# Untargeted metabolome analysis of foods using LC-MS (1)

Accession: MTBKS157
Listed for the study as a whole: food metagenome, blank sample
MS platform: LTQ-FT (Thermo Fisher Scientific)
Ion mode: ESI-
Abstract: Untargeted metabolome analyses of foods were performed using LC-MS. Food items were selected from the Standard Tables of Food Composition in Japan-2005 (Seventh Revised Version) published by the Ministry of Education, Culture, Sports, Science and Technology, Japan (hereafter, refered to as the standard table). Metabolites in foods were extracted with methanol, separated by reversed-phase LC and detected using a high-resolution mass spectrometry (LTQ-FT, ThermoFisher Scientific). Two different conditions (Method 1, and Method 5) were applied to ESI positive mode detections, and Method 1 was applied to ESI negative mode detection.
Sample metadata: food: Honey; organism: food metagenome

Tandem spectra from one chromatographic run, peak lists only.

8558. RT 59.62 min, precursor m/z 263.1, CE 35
101.1;0.029
111.0;0.036
120.9;0.058
125.0;0.033
153.0;0.313
161.1;0.408
201.0;0.231
203.2;0.025
204.1;0.083
217.0;0.034
219.2;1.000
220.9;0.024
233.1;0.658
244.2;0.063
245.2;0.294

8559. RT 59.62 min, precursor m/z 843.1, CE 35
451.2;0.368
481.6;0.294
557.2;0.208
681.6;0.208
704.9;0.357
728.4;0.215
783.2;0.235
812.3;0.145
813.4;1.000
814.3;0.174
824.1;0.216
825.0;0.306

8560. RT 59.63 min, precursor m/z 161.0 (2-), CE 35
58.9;0.101
71.0;0.025
72.8;0.110
74.8;0.029
82.9;0.135
84.9;0.048
87.0;0.040
88.8;0.136
96.9;0.142
98.9;0.037
100.9;0.378
113.0;1.000
114.9;0.055
125.0;0.086
131.0;0.429
132.4;0.032
135.1;0.021
142.9;0.455

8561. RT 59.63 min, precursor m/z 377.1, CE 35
113.1;0.105
161.0;0.611
179.0;1.000
215.1;0.100
221.1;0.134
251.2;0.150
263.4;0.209
279.0;0.112
287.0;0.160
315.2;0.293
317.1;0.083
331.3;0.289
333.3;0.287
341.2;0.616
350.1;0.081
358.5;0.286
359.3;0.455
361.5;0.136

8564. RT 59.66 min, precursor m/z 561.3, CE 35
440.4;0.023
455.4;0.453
473.5;0.028
489.4;0.096
499.4;0.825
515.2;0.035
517.4;1.000
523.8;0.023
543.1;0.072
546.2;0.022

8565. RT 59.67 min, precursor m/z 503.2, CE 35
161.1;0.421
179.1;0.477
220.9;0.139
323.2;1.000
341.2;0.281
405.5;0.149
407.3;0.189
409.4;0.595
443.3;0.233
457.2;0.723
458.8;0.229
459.6;0.252
473.7;0.149
475.4;0.244
484.2;0.325
485.3;0.524
486.4;0.126
493.6;0.168

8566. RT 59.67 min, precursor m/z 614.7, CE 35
256.0;0.294
408.6;0.265
417.0;0.244
418.4;0.311
452.6;0.472
453.8;0.285
506.8;0.235
519.2;0.699
526.2;0.253
543.2;0.428
566.6;0.458
569.4;0.327
571.1;0.426
578.5;1.000
586.2;0.312
592.2;0.656
595.9;0.943
596.9;0.346

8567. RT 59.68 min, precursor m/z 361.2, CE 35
183.1;0.048
199.1;0.132
255.2;0.120
259.2;0.091
265.2;0.068
267.4;0.038
271.2;0.095
273.3;0.182
281.3;0.053
287.1;0.158
289.3;0.066
299.2;0.368
301.0;0.186
307.0;0.052
315.2;0.303
317.1;1.000
342.5;0.169
343.3;0.897

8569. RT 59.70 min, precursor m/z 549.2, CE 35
369.2;0.051
387.4;0.028
429.0;0.042
453.1;0.024
459.4;0.054
471.3;0.020
474.4;0.020
489.2;0.059
501.2;0.029
503.2;1.000
505.2;0.048
530.2;0.020
531.4;0.051

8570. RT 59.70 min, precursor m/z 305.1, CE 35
112.9;0.097
125.0;0.213
127.1;0.106
139.1;0.182
143.0;0.723
161.0;0.277
178.8;0.215
185.1;0.104
197.1;0.140
209.1;0.076
215.1;0.225
245.1;0.109
259.1;0.151
261.2;0.378
275.1;0.157
277.0;0.075
286.3;0.707
287.2;1.000

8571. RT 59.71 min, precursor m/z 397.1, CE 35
127.0;0.025
233.1;0.037
262.8;0.027
285.0;0.027
299.2;0.048
300.9;0.025
307.2;0.028
321.4;0.041
323.2;1.000
335.4;0.027
349.5;0.030
350.5;0.157
351.2;0.758
352.4;0.037
353.3;0.103
354.0;0.057
360.7;0.065
379.4;0.205

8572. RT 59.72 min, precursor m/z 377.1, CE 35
149.0;0.103
161.1;1.000
178.4;0.134
179.0;0.860
215.0;0.158
220.5;0.258
221.2;0.215
256.9;0.091
265.1;0.094
287.2;0.111
315.4;0.295
331.1;0.378
332.8;0.259
333.6;0.102
341.1;0.958
357.2;0.163
359.2;0.567
360.4;0.161
